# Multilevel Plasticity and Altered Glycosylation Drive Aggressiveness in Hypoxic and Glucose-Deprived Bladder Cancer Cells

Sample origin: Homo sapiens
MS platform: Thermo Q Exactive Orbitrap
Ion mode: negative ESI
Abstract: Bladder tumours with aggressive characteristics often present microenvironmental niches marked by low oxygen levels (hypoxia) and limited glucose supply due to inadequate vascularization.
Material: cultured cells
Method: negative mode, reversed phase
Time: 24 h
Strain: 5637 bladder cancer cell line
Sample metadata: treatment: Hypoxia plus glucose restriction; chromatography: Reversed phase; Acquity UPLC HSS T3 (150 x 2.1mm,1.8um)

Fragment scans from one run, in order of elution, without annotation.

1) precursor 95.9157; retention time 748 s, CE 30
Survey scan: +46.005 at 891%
95.916 999
79.956 61

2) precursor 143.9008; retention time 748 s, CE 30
79.956 999

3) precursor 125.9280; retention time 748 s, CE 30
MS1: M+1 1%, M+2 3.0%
125.928 999
96.959 18

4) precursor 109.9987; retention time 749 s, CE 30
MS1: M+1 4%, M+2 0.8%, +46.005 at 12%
109.999 999
99.925 38
66.009 27
65.997 21
94.078 17

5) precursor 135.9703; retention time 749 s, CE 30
109.941 999
135.970 670
65.013 220
66.009 195
93.020 126
87.999 101
80.964 94
109.051 71

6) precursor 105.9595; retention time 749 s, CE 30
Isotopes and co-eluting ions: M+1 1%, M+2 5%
105.960 999
65.013 90
92.628 19
57.869 13
59.373 11
53.733 11

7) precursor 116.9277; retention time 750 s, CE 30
116.928 999
99.925 262
66.009 165
90.009 35
100.925 27

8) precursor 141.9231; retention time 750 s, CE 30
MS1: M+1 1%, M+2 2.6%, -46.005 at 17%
99.925 999
109.933 139
141.923 70
100.925 65

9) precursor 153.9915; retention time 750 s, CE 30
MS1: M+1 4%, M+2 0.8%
87.999 999
153.992 787
127.025 744
85.003 542
66.009 80
96.959 65
103.995 51

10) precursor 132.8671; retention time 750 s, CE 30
132.867 999
68.995 924
115.920 515
112.985 276
90.009 145
115.003 69
77.013 46
71.013 45
106.004 37

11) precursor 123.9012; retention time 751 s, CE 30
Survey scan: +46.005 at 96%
123.901 999
96.019 446
96.959 267
65.997 156
79.956 149
94.980 147
69.919 35
67.958 32

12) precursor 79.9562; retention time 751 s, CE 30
79.956 999

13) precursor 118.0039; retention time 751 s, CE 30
66.009 999
118.004 151
100.925 62

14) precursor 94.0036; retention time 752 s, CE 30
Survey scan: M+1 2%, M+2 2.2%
94.004 999
66.008 244
79.956 138
65.997 113
67.001 95
58.966 70

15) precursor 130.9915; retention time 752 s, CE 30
61.987 999

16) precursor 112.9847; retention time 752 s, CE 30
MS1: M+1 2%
68.995 999
95.951 59

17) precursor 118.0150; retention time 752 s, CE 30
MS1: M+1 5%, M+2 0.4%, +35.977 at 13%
66.009 999
118.015 740
100.925 48

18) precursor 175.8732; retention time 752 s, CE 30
95.916 999
79.956 43

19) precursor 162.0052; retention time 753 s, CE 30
115.920 999
118.015 720
66.009 436
61.987 105
116.920 82
118.992 58

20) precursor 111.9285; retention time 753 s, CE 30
68.995 999
79.956 396
63.961 92
111.928 81
95.951 61

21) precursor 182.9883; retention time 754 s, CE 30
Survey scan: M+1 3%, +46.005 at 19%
112.985 999
68.995 589

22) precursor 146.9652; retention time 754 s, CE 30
61.987 999
57.975 104

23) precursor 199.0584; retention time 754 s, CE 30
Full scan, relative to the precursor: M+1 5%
61.987 999

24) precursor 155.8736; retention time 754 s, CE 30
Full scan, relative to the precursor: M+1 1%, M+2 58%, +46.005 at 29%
57.974 999
155.874 774
80.964 385
85.003 311
77.006 235
113.925 106
96.959 105
108.990 61
93.000 52
66.009 41

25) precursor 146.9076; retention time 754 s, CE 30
61.987 999
57.975 87
146.908 54

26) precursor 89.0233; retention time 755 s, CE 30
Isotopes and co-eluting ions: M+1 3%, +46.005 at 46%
89.023 999
69.874 47
66.551 46
58.718 39
86.188 38
80.551 36
82.397 35

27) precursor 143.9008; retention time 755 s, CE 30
79.956 999

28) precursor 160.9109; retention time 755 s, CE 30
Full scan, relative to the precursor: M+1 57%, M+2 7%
115.920 999
160.911 826
118.015 480
66.009 338
125.899 139
116.928 125
90.009 117
116.920 109
117.918 103
134.046 79

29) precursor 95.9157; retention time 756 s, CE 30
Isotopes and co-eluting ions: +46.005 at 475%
95.916 999
79.956 54
63.961 5

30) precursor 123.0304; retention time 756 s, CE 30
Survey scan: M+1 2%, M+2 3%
96.019 999
79.956 191
94.980 67
65.997 62
95.013 48
64.005 43

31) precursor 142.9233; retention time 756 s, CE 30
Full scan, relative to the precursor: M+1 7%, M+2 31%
79.956 999
99.925 111
100.925 78

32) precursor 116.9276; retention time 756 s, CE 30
116.928 999
99.925 265
66.009 184
90.009 33
100.925 21

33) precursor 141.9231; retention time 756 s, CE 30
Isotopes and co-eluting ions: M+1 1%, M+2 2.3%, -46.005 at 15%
99.925 999
109.933 120
141.923 70
100.925 55

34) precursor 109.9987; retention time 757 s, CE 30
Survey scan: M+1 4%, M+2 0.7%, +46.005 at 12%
109.999 999
99.925 37
66.009 31
100.053 23

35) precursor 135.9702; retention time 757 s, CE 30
109.941 999
135.970 254
65.013 77
66.009 61
93.020 55
80.964 54
87.999 50

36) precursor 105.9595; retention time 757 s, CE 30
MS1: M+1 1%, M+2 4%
105.960 999
65.013 88
95.939 16
61.987 14

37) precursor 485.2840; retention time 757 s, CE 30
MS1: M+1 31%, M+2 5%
485.287 999
79.956 284
143.900 107
165.107 106
347.198 72
195.106 70
250.084 68

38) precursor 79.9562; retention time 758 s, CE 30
79.956 999

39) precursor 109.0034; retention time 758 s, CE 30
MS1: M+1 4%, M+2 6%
109.003 999
81.992 728
99.924 419
66.009 358
106.093 282
63.961 232
51.062 195

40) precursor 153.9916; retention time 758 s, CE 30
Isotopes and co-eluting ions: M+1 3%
87.999 999
127.025 728
153.992 658
85.003 515
103.994 66
66.009 47
80.964 45
102.030 42

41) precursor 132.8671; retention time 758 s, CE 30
132.867 999
68.995 951
115.920 504
112.985 328
106.004 84
90.008 82
77.013 51
71.013 49
115.003 44
78.009 38

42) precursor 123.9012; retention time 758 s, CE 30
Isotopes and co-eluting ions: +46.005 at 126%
123.901 999
96.019 274
96.959 169
94.980 156
65.997 128
79.956 56
96.025 35
65.958 27

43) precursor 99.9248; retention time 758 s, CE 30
99.925 999
92.458 10

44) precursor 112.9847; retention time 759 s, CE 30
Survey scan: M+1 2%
68.995 999
95.951 68

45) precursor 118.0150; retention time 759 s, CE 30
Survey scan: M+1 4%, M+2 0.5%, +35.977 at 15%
66.009 999
118.015 769
100.925 66

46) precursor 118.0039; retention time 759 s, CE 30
66.009 999
118.004 139
100.925 64

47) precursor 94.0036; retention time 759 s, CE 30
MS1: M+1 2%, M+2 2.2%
94.004 999
66.008 250
79.956 237
65.997 184
67.001 130
52.903 109
86.940 100
74.055 94

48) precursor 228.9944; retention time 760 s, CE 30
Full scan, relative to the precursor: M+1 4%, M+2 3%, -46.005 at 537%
112.985 999
68.994 272
165.108 191
75.991 137
61.987 123

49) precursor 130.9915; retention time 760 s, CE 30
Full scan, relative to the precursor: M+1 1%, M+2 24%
61.987 999

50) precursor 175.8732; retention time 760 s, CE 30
95.916 999

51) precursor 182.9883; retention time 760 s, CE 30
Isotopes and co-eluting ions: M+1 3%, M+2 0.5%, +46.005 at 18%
112.985 999
68.995 584

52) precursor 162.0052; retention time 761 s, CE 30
115.920 999
118.015 774
66.009 492
118.992 109
61.987 101
116.920 80

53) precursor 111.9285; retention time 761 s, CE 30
68.995 999
79.956 462
111.929 114
63.961 94
95.951 86

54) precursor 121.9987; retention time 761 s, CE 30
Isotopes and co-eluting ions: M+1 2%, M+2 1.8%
96.019 999
61.987 363
79.956 348
94.979 123

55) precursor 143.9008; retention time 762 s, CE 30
79.956 999

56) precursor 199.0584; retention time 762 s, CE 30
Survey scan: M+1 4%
61.987 999

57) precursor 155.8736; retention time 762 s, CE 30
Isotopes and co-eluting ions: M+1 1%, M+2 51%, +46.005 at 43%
57.974 999
155.874 754
80.964 435
85.003 308
77.006 221
66.009 138
108.990 127
113.925 72
96.959 69
93.000 54

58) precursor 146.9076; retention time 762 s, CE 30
61.987 999
57.974 101
146.908 60

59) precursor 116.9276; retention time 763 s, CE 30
116.928 999
66.009 282
99.925 258
90.009 54
100.925 14

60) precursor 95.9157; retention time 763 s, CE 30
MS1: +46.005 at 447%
95.916 999
79.956 37

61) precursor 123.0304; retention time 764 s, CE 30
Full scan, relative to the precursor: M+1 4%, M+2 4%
96.019 999
65.997 115
79.956 111
94.979 88
113.961 62
93.978 53
83.996 46

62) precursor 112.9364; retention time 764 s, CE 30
68.995 999
95.951 71

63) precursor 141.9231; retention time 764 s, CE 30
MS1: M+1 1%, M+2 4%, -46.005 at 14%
99.925 999
109.933 134
141.923 78
100.925 58

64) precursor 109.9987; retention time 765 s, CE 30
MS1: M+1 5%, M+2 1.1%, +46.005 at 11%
109.999 999
99.925 29
66.008 22
64.006 14

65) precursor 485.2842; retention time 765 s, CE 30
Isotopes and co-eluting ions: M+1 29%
485.284 999
79.956 316
143.901 58
430.243 40
75.018 29

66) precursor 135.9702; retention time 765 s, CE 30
109.941 999
135.970 203
66.009 48
65.013 47
93.020 43

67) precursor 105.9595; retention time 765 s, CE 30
105.960 999
65.013 72
102.529 15
78.462 15
59.674 13
64.472 13
53.222 12
62.607 11

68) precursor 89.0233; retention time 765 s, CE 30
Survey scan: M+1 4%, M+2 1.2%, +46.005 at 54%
89.023 999
87.007 42
50.161 35

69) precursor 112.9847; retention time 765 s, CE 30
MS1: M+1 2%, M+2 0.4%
68.995 999
95.951 71

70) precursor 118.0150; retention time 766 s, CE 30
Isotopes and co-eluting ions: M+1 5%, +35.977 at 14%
66.009 999
118.015 742
100.925 52

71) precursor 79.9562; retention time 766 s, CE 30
79.956 999
79.977 5

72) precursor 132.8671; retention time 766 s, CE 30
132.867 999
68.995 937
115.920 481
112.985 394
106.004 78
115.002 64
90.009 55

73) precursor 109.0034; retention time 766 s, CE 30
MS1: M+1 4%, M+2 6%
109.003 999
81.992 552
66.008 352
65.013 308
102.950 267
99.925 251
103.952 220

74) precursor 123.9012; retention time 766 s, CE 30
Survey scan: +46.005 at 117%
123.901 999
96.019 313
96.959 195
79.956 136
65.997 128
94.980 50

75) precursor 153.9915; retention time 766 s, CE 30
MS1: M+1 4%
87.999 999
153.992 735
127.025 519
85.003 433
96.959 124
66.009 54
103.995 53

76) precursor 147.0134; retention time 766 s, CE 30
61.987 999
57.974 97

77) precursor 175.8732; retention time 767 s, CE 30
95.916 999

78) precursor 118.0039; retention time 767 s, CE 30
66.009 999
118.004 132
100.925 50

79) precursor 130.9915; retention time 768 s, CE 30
61.987 999

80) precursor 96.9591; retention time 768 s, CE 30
96.959 999
79.956 44
83.925 7

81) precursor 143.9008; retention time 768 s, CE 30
79.956 999

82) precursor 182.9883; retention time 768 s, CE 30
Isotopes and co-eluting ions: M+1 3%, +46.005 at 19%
112.985 999
68.995 580

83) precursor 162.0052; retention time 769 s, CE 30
115.920 999
118.015 622
66.009 453
61.987 101
116.920 91
118.992 64

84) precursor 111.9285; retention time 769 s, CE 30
68.995 999
79.956 519
63.961 113
111.929 100
95.951 93

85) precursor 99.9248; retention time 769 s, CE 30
99.925 999
89.390 12
63.736 10
62.680 10
71.971 10

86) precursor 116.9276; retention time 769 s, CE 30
116.928 999
99.925 249
66.009 229
90.009 37
100.925 29

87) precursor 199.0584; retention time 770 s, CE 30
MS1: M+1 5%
61.987 999

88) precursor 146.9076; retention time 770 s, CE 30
61.987 999
57.974 95
146.908 69

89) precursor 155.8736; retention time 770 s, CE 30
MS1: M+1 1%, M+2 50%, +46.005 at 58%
57.974 999
155.874 924
80.964 461
85.003 332
77.006 221
108.990 204
66.008 168
113.925 136
93.000 47

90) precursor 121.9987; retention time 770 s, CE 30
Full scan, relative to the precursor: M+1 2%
96.019 999
61.987 475
79.956 165
94.980 160
62.965 79

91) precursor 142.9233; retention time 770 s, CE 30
79.956 999
99.925 72
100.925 59

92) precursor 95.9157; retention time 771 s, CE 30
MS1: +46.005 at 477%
95.916 999
79.956 40

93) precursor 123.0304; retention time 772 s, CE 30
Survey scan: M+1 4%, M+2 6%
96.019 999
79.956 226
94.979 59
85.967 58
65.997 58
64.005 44
76.058 43

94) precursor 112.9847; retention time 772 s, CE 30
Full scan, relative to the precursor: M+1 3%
68.995 999
95.951 110

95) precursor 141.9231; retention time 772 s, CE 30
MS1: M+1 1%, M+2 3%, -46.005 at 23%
99.925 999
109.933 132
100.925 83
141.923 70

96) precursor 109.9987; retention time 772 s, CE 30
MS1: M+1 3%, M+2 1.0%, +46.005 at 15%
109.999 999
99.925 85
66.008 30

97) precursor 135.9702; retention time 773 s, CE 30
109.941 999
135.970 158
65.013 43
66.009 40
80.964 40

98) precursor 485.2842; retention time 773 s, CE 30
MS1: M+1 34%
485.285 999
79.956 286
143.901 86
470.010 73
432.059 59
165.108 55
165.096 52
306.373 51
335.719 47
266.992 43

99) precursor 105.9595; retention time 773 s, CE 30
105.960 999
65.013 76
84.985 16
77.942 15
61.967 12

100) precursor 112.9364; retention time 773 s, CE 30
68.995 999
95.951 75
